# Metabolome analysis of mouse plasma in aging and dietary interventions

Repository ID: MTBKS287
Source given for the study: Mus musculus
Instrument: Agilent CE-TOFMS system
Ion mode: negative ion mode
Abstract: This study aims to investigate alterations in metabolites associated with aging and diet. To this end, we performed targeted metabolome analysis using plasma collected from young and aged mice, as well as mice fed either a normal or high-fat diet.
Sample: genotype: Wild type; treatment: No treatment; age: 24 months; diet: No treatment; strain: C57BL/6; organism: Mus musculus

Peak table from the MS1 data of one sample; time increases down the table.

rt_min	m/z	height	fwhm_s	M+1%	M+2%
20.88	60.609	3.7e3	5	-	-
20.88	120.779	2.9e3	7	-	-
20.88	61.235	2.3e3	7	-	-
20.88	92.599	1.8e3	5	-	-
20.88	106.022	1.7e3	7	-	-
20.89	60.645	3.5e3	7	-	-
20.89	65.998	1.6e3	9	-	-
20.89	92.699	1.5e3	9	-	-
20.90	61.363	1.9e3	3	-	-
20.90	121.464	1.8e3	3	-	-
20.90	121.496	1.7e3	7	-	-
20.91	119.924	6.8e3	7	-	-
20.92	59.850	9.0e3	12	-	-
20.92	120.173	7.2e3	4	-	-
20.93	60.129	8.6e3	8	-	-
20.93	60.256	5.8e3	5	-	-
20.93	60.963	2.4e3	6	-	-
20.93	118.653	1.6e3	3	-	-
20.94	59.983	1.7e4	15	-	-
20.94	60.546	3.7e3	3	-	-
20.94	61.527	1.7e3	4	-	-
20.95	92.162	5.9e3	8	-	-
20.97	60.093	1.1e4	347	-	-
20.97	121.176	2.5e3	11	-	-
20.98	121.458	1.8e3	6	-	-
20.98	61.710	1.6e3	7	-	-
20.99	60.872	2.6e3	9	-	-
20.99	194.989	2.1e3	14	-	-
20.99	307.119	1.8e3	7	-	-
21.00	58.776	4.4e3	8	-	-
21.00	60.473	4.1e3	11	-	-
21.00	144.991	2.0e3	4	-	-
21.01	60.908	2.8e3	5	-	-
21.01	61.131	2.6e3	5	-	-
21.01	61.163	2.5e3	10	-	-
21.01	121.573	1.6e3	5	-	-
21.02	121.143	2.7e3	7	-	-
21.03	58.678	4.1e3	7	-	-
21.03	77.023	2.0e3	13	-	-
21.04	59.979	1.6e4	4	-	-
21.05	92.219	4.5e3	3	-	-
21.05	92.470	2.4e3	7	-	-
21.07	60.238	6.2e3	10	-	-
21.07	120.530	3.8e3	5	-	-
21.07	118.148	2.0e3	4	-	-
21.07	124.040	1.7e3	4	-	-
21.08	61.090	3.2e3	9	-	-
21.09	121.489	1.9e3	5	-	-
21.10	120.173	7.0e3	3	-	-
21.10	118.198	1.9e3	5	-	-
21.11	60.184	6.8e3	29	-	-
21.11	60.718	3.2e3	6	-	-
21.12	120.268	5.4e3	4	-	-
21.12	58.941	4.7e3	12	-	-
21.12	58.816	4.3e3	7	-	-
21.12	144.996	2.0e3	7	-	-
21.12	61.436	1.8e3	3	-	-
21.12	61.600	1.7e3	4	-	-
21.12	94.992	1.7e3	13	-	-
21.13	60.401	4.5e3	5	-	-
21.13	124.035	1.8e3	8	-	-
21.15	89.024	1.5e3	4	-	-
21.17	59.671	1.3e4	6	-	-
21.17	137.047	2.1e3	218	-	-
21.18	118.933	1.7e3	7	-	-
21.20	60.936	2.6e3	9	-	-
21.21	60.795	2.9e3	4	-	-
21.21	194.989	2.2e3	5	-	-
21.22	120.173	7.2e3	17	-	-
21.22	121.407	1.9e3	4	-	-
21.23	92.263	3.7e3	3	-	-
21.23	92.336	3.4e3	6	-	-
21.23	106.025	1.8e3	4	-	-
21.23	118.964	1.8e3	8	-	-
21.26	60.324	5.3e3	4	-	-
21.27	61.090	3.2e3	7	-	-
21.27	121.432	1.8e3	5	-	-
21.28	61.094	3.1e3	6	-	-
21.28	118.388	1.9e3	7	-	-
21.28	118.464	1.8e3	3	-	-
21.29	59.932	7.8e3	5	-	-
21.29	118.287	2.0e3	6	-	-
21.29	92.582	1.8e3	6	-	-
21.29	91.035	1.7e3	3	-	-
21.29	92.627	1.7e3	6	-	-
21.30	119.988	6.2e3	8	-	-
21.30	120.370	4.6e3	5	-	-
21.30	134.044	3.0e3	106	-	-
21.31	58.967	4.4e3	5	-	-
21.33	60.166	7.2e3	6	-	-
21.33	92.190	4.7e3	5	-	-
21.33	61.454	1.8e3	7	-	-
21.34	123.993	1.8e3	23	-	-
21.36	58.736	4.2e3	3	-	-
21.36	118.097	1.9e3	7	-	-
21.36	118.501	1.8e3	7	-	-
21.37	60.858	2.7e3	5	-	-
21.37	121.143	2.7e3	6	-	-
21.37	61.627	1.6e3	8	-	-
21.38	60.831	2.9e3	7	-	-
